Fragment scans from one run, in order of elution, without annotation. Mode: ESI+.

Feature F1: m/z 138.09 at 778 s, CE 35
strong (>30%): 121.08

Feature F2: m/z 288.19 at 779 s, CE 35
strong (>30%): 114.08

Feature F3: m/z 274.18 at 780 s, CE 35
strong (>30%): 114.08

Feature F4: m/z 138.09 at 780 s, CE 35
strong (>30%): 121.07

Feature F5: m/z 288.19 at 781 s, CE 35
strong (>30%): 114.10

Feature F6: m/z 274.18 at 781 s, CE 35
strong (>30%): 114.07

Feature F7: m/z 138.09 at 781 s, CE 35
strong (>30%): 121.02

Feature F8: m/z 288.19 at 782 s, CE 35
strong (>30%): 114.11

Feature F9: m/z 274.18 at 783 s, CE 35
strong (>30%): 114.13

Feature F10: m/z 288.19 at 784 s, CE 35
strong (>30%): 114.05

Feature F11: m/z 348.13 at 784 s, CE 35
strong (>30%): 169.04
medium (5-30%): 123.05 151.08 180.07 186.00 330.21
weak (<5%): 330.86

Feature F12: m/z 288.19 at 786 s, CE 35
strong (>30%): 114.11

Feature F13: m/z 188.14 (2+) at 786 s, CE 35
strong (>30%): 155.51 178.82
medium (5-30%): 107.04 156.15 170.16 210.20 302.21
weak (<5%): 126.09 141.49 232.14 316.22

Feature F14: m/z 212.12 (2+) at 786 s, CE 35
strong (>30%): 180.12 182.65
medium (5-30%): 194.21 290.28 364.25

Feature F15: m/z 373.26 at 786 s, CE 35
strong (>30%): 244.11 314.16
medium (5-30%): 180.09 250.22 286.20
weak (<5%): 251.28 309.23

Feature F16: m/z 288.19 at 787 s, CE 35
strong (>30%): 114.12

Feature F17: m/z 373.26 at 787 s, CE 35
strong (>30%): 244.11 314.08
medium (5-30%): 180.17 250.17 286.15 309.20
weak (<5%): 251.25

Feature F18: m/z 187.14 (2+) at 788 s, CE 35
strong (>30%): 155.55 178.79
medium (5-30%): 107.00 141.51 156.20 210.16 302.20
weak (<5%): 59.06 126.13 170.06 232.26

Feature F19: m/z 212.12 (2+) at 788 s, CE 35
strong (>30%): 180.13 182.60
medium (5-30%): 290.22 364.22
weak (<5%): 194.16

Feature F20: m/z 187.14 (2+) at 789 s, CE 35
strong (>30%): 155.55 178.74
medium (5-30%): 107.06 141.50 156.19 210.20 232.22 302.25
weak (<5%): 58.02 59.03 126.17 170.15 316.19 317.20

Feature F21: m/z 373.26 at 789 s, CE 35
strong (>30%): 244.16 314.08
medium (5-30%): 180.19 250.24 286.15 309.31
weak (<5%): 251.30

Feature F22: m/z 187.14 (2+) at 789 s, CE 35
strong (>30%): 155.28 178.31
weak (<5%): 141.12

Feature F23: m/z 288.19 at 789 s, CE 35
strong (>30%): 114.09

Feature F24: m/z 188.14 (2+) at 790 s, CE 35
strong (>30%): 155.53 178.82
medium (5-30%): 58.07 59.05 107.09 126.11 141.54 156.19 210.19 232.20 302.24 316.22 317.29
weak (<5%): 170.09 217.19

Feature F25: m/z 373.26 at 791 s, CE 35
strong (>30%): 244.14 314.11
medium (5-30%): 180.19 250.21 286.18
weak (<5%): 251.31 309.25

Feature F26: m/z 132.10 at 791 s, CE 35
strong (>30%): 86.04

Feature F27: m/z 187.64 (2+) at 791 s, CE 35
strong (>30%): 155.24 178.21
medium (5-30%): 107.01 141.22
weak (<5%): 210.23 302.21

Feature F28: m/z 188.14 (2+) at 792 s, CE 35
strong (>30%): 107.07 155.49 178.84 210.15 302.23
medium (5-30%): 58.08 59.06 60.03 126.10 141.49 156.27 170.08 211.19 217.11 232.19 303.26 316.24 317.19
weak (<5%): 218.26 233.13 304.34 318.28

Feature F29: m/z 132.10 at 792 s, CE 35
strong (>30%): 86.05

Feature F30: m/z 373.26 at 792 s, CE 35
strong (>30%): 244.15 314.19
medium (5-30%): 180.16 250.26 286.17 309.26 313.57
weak (<5%): 226.15 251.26

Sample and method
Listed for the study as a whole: Physcomitrium patens, blank sample
Mass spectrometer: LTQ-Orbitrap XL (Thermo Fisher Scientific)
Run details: strain: Gransden; tissue: gametophore; treatment: control; organism: Physcomitrium patens
Study: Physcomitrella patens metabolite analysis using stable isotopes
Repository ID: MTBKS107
